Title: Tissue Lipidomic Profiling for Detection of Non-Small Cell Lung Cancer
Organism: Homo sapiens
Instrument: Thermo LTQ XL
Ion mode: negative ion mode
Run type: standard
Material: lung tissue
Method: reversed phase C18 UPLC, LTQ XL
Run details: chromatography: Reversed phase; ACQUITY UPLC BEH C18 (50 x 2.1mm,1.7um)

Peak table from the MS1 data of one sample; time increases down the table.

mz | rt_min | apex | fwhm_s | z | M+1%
186.0412 | 5.68 | 2.8e4 | 21 | - | -
245.0577 | 5.70 | 3.9e4 | 92 | - | -
145.0144 | 5.70 | 3.7e4 | 21 | - | -
281.8420 | 5.70 | 3.6e4 | 7 | - | -
172.0970 | 5.70 | 3.4e4 | 40 | - | -
112.0027 | 5.70 | 3.2e4 | 41 | - | -
199.0505 | 5.70 | 2.8e4 | 14 | - | -
378.9183 | 5.70 | 2.6e4 | 9 | - | -
190.0249 | 5.72 | 3.5e4 | 7 | - | -
111.0074 | 5.72 | 3.4e4 | 22 | - | -
166.0138 | 5.72 | 3.0e4 | 14 | - | -
201.1125 | 5.72 | 2.9e4 | 48 | - | -
206.0714 | 5.72 | 2.7e4 | 49 | - | -
205.0249 | 5.72 | 2.6e4 | 11 | - | -
248.9534 | 5.72 | 2.1e4 | 20 | - | -
278.0930 | 5.74 | 3.5e4 | 45 | - | -
369.1209 | 5.74 | 2.9e4 | 13 | - | -
215.1283 | 5.74 | 2.8e4 | 8 | - | -
140.0341 | 5.76 | 3.2e4 | 27 | - | -
649.5528 | 5.76 | 3.1e4 | 16 | - | -
235.9257 | 5.76 | 2.9e4 | 18 | - | -
175.0140 | 5.78 | 4.0e4 | 12 | - | -
304.0552 | 5.78 | 3.0e4 | 6 | - | -
160.9983 | 5.80 | 2.8e4 | 11 | - | -
229.0362 | 5.80 | 2.5e4 | 14 | - | -
252.8450 | 5.80 | 2.3e4 | 9 | - | -
384.9354 | 5.82 | 4.3e4 | 65 | - | -
223.0256 | 5.82 | 4.1e4 | 23 | - | -
240.0522 | 5.82 | 3.2e4 | 29 | - | -
272.8592 | 5.82 | 2.6e4 | 18 | - | -
219.0307 | 5.82 | 2.6e4 | 9 | - | -
255.0233 | 5.82 | 2.0e4 | 7 | - | -
156.0192 | 5.84 | 3.2e4 | 12 | - | -
226.0157 | 5.84 | 3.2e4 | 31 | - | -
159.1016 | 5.84 | 3.1e4 | 13 | - | -
211.0975 | 5.84 | 2.3e4 | 11 | - | -
240.0412 | 5.84 | 2.2e4 | 23 | - | -
138.0297 | 5.86 | 3.5e4 | 60 | - | -
215.0456 | 5.86 | 2.6e4 | 9 | - | -
163.0390 | 5.88 | 3.2e4 | 22 | - | -
